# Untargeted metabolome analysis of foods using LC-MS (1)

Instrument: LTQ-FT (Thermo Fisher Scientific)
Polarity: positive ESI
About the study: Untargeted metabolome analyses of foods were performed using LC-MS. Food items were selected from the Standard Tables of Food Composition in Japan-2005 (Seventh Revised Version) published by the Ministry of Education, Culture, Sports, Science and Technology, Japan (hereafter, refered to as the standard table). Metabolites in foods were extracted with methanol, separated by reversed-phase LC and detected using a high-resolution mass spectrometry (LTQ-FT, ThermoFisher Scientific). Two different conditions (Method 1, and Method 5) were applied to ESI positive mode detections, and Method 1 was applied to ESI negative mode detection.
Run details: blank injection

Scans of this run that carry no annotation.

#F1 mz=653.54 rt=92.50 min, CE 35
mz_values = { 190.79,285.54,316.97,369.25,407.08,439.35,445.12,573.39,583.51,622.48,635.88 };
intensity_values = { 128,113,113,186,570,254,420,609,259,204,999 };

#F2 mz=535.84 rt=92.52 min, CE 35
mz_values = { 254.07,255.11,258.87,265.29,294.44,298.85,352.86,390.38,448.21,461.33,475.37,477.06,492.26,499.54,504.05,505.41,512.74,518.84,520.13,535.93 };
intensity_values = { 238,757,469,379,118,283,220,267,273,105,456,105,472,581,434,210,388,999,155,280 };

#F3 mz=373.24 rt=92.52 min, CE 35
mz_values = { 118.99,132.97,141.18,150.90,159.16,167.21,173.07,207.19,210.83,235.01,241.02,243.41,257.25,259.30,265.15,270.88,279.24,281.44,284.10,287.35,303.12,315.23,319.15,329.20,338.03,344.37,354.42,355.34 };
intensity_values = { 30,58,46,123,65,96,44,89,50,138,133,211,54,32,209,107,171,164,99,85,115,73,75,60,42,51,125,999 };

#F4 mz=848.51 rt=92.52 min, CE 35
mz_values = { 359.11,373.33,396.53,535.41,657.65,672.67,717.59,727.26,773.79,802.90,817.86,829.93,831.50 };
intensity_values = { 51,86,54,144,141,34,51,74,37,109,70,161,999 };

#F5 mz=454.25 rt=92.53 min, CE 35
mz_values = { 145.03,150.62,161.08,163.02,167.09,186.90,191.17,197.18,238.52,259.32,277.47,285.01,290.74,363.94,364.97,401.06,413.26,417.51,435.54,436.14,437.52 };
intensity_values = { 174,137,139,210,190,999,125,174,330,89,430,495,320,527,91,287,162,419,309,287,213 };

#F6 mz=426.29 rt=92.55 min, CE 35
mz_values = { 149.03,219.98,229.03,240.24,245.34,280.52,283.17,319.34,339.69,354.57,365.08,366.33,385.14,390.38,391.08,403.19,408.18,416.81 };
intensity_values = { 62,46,54,39,285,47,175,84,47,39,69,123,347,58,108,107,999,173 };

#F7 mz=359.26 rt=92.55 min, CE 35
mz_values = { 120.98,133.02,172.91,243.17,247.42,251.20,265.40,315.22,318.24,323.32,341.27,342.29 };
intensity_values = { 40,34,61,34,33,282,40,104,54,58,999,95 };

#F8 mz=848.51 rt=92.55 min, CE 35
mz_values = { 337.05,623.54,699.04,831.48 };
intensity_values = { 155,49,150,999 };

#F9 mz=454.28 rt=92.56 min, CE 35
mz_values = { 157.21,164.98,175.18,188.16,189.29,249.18,294.44,363.51,364.25,387.11,401.39,408.07,419.04,435.52,436.62,437.38 };
intensity_values = { 330,109,118,83,305,120,127,164,153,110,180,109,83,959,999,234 };

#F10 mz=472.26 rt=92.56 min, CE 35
mz_values = { 139.05,167.28,173.01,345.55,348.56,382.57,386.25,395.10,408.40,418.72,423.30,429.47,441.10,444.66,454.08,455.07 };
intensity_values = { 136,91,108,235,477,91,172,158,223,235,317,84,449,229,999,200 };

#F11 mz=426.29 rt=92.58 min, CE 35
mz_values = { 130.89,151.03,169.48,199.09,203.49,209.07,252.28,281.45,302.69,319.57,325.44,336.06,339.28,354.30,373.22,384.96,390.28,398.27,398.89,402.63,407.38,408.09,408.70 };
intensity_values = { 710,108,99,420,282,89,213,213,743,267,234,264,419,262,223,155,270,168,188,261,566,999,396 };

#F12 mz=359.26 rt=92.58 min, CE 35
mz_values = { 135.12,247.31,251.26,265.39,341.36 };
intensity_values = { 31,73,188,197,999 };

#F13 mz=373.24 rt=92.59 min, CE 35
mz_values = { 117.18,131.08,161.17,200.89,221.06,229.10,239.30,264.65,279.47,281.82,285.18,298.36,306.34,311.58,327.56,337.17,355.21 };
intensity_values = { 61,115,70,91,194,103,31,67,105,61,257,75,87,59,87,40,999 };

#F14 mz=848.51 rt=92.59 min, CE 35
mz_values = { 251.04,255.18,309.31,397.20,445.27,549.17,606.86,629.25,639.50,727.10,812.38,831.48,848.66 };
intensity_values = { 89,71,39,95,97,81,39,139,41,159,50,999,59 };

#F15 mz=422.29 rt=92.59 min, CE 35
mz_values = { 155.06,169.13,196.87,227.44,233.10,243.12,251.32,265.28,277.09,287.31,293.22,311.61,355.21,357.15,369.26,373.45,377.51,386.75,393.51,404.05 };
intensity_values = { 192,221,130,177,60,244,54,372,131,107,200,186,153,88,212,320,54,270,66,999 };

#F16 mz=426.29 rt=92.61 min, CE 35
mz_values = { 131.09,133.22,138.65,147.21,151.00,166.75,181.01,183.10,187.23,195.32,240.15,262.53,266.17,277.36,280.89,292.00,320.49,336.38,339.10,341.25,348.28,360.30,373.01,380.89,384.28,390.22,391.01,408.27,409.10 };
intensity_values = { 50,136,183,93,88,132,40,108,121,83,103,83,92,89,55,251,61,251,394,40,83,35,140,36,64,323,190,999,487 };

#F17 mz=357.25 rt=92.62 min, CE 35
mz_values = { 233.13,251.29,265.41,323.24,341.33,342.27 };
intensity_values = { 38,326,113,41,999,44 };

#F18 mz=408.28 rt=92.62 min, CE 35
mz_values = { 159.05,231.04,234.91,249.09,261.13,281.18,285.17,305.81,310.39,332.64,337.13,349.10,355.08,356.39,358.47,367.43,379.51,390.71 };
intensity_values = { 87,176,79,93,60,485,67,133,144,124,390,163,125,999,47,216,434,614 };

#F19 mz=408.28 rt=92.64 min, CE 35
mz_values = { 139.05,151.92,164.97,183.08,188.11,219.03,273.31,286.28,286.99,316.50,319.28,342.25,359.37,367.25,372.92,390.01,390.99 };
intensity_values = { 43,211,144,34,34,92,58,157,61,230,62,70,999,228,137,856,139 };

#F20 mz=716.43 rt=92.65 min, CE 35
mz_values = { 273.29,373.09,478.16,479.10,487.49,547.98,595.47,611.44,698.11,699.22,700.03 };
intensity_values = { 111,58,73,42,38,101,61,42,46,999,163 };

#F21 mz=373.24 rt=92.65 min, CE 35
mz_values = { 120.93,195.14,201.19,215.17,222.12,243.55,261.41,263.23,265.13,269.51,274.21,279.16,281.48,313.34,337.25,354.76,355.37 };
intensity_values = { 300,112,230,154,170,104,380,103,281,433,304,482,317,388,315,224,999 };

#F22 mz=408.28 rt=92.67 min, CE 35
mz_values = { 131.16,157.07,232.89,251.51,265.46,273.22,277.40,286.72,318.73,323.36,337.18,338.09,345.42,346.50,350.48,358.25,359.31,372.03,390.30,391.16,399.42 };
intensity_values = { 249,79,106,257,218,362,58,93,262,350,79,72,100,163,171,150,439,316,999,259,148 };

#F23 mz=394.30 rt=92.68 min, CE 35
mz_values = { 154.93,169.00,201.10,233.25,251.96,254.32,287.81,331.24,341.14,345.18,358.59,363.24,376.17 };
intensity_values = { 288,80,174,256,165,163,134,347,174,102,999,601,464 };

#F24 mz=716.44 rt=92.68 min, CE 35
mz_values = { 219.03,225.46,308.03,309.25,362.12,373.61,444.63,557.53,558.70,649.40,697.74,699.27 };
intensity_values = { 42,60,44,69,145,130,36,170,98,74,40,999 };

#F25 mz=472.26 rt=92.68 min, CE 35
mz_values = { 169.18,191.01,288.54,423.42,454.26,455.49 };
intensity_values = { 300,999,543,765,231,317 };

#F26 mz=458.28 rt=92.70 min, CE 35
mz_values = { 196.92,209.08,215.22,234.01,251.57,368.89,374.56,385.71,386.82,397.42,400.09,401.65,405.03,412.84,417.43,424.20,427.10,430.16,434.51,440.06,441.47 };
intensity_values = { 120,81,328,93,113,63,85,152,237,235,135,91,236,318,472,136,207,85,109,999,86 };

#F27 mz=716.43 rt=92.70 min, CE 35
mz_values = { 224.87,378.08,460.96,549.23,594.90,595.60,655.29,697.63,698.82,699.50 };
intensity_values = { 189,89,61,255,110,67,157,136,999,495 };

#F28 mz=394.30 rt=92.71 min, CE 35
mz_values = { 213.21,277.17,281.08,291.11,329.71,331.58,344.80,345.51,376.17,377.70 };
intensity_values = { 651,272,476,895,477,894,271,159,999,178 };

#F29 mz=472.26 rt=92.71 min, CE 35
mz_values = { 185.08,194.72,201.08,202.59,217.87,219.26,233.02,235.40,299.59,409.49,419.31,420.12,423.17,427.18,436.09,436.86,437.59,448.80,453.09,454.23,455.27 };
intensity_values = { 71,73,214,519,239,205,73,220,189,109,79,180,580,79,460,69,290,315,103,999,157 };

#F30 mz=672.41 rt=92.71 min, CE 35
mz_values = { 265.18,351.02,418.55,532.91,548.80,551.38,614.43,653.37,655.23 };
intensity_values = { 59,152,79,51,135,219,48,39,999 };

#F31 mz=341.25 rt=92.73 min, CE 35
mz_values = { 142.98,151.05,159.13,168.95,172.95,210.91,245.44,247.14,295.17,305.19,323.24 };
intensity_values = { 33,35,33,85,47,95,30,65,68,51,999 };

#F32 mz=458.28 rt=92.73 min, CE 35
mz_values = { 165.28,219.32,391.10,396.16,405.03,417.15,422.19,423.18,440.31,441.03 };
intensity_values = { 164,317,208,756,431,258,278,999,889,341 };

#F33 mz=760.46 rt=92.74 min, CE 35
mz_values = { 279.39,285.25,368.20,371.44,373.22,417.60,586.70,611.38,713.83,726.54,743.35 };
intensity_values = { 54,53,82,73,174,53,39,138,68,38,999 };

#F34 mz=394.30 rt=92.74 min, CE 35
mz_values = { 140.31,208.27,209.30,245.80,272.93,291.75,301.39,307.15,353.47,372.22,376.21,394.44 };
intensity_values = { 635,427,999,162,332,319,556,665,360,218,761,351 };

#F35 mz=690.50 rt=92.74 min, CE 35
mz_values = { 319.85,518.12,532.48,541.35,587.90,672.79,673.64 };
intensity_values = { 268,999,890,212,939,323,351 };

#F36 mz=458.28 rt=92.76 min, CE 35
mz_values = { 122.14,130.94,141.11,177.03,179.10,187.11,201.10,247.08,255.03,280.52,284.63,372.82,391.27,405.27,412.15,416.72,429.60,440.31,441.01,441.63 };
intensity_values = { 139,114,219,154,108,56,89,49,155,234,553,125,127,168,66,69,353,999,141,180 };

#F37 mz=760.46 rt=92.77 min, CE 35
mz_values = { 225.23,265.28,269.04,293.97,359.32,401.37,462.93,494.31,539.54,639.40,660.98,699.43,710.47,743.37 };
intensity_values = { 645,68,108,55,74,74,140,185,81,378,237,392,68,999 };

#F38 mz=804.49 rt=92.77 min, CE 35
mz_values = { 217.59,299.02,329.15,417.16,526.91,577.55,593.22,596.50,699.49,743.50,769.09,787.33 };
intensity_values = { 52,37,59,93,94,140,131,38,63,187,80,999 };

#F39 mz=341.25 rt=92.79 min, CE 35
mz_values = { 156.99,158.85,173.24,185.25,187.18,205.48,211.24,247.18,299.49,323.30,324.14 };
intensity_values = { 44,33,71,35,38,47,61,131,38,999,37 };

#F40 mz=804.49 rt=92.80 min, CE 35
mz_values = { 265.28,280.68,353.41,373.10,379.97,491.06,526.66,593.37 };
intensity_values = { 200,418,235,279,134,999,164,426 };
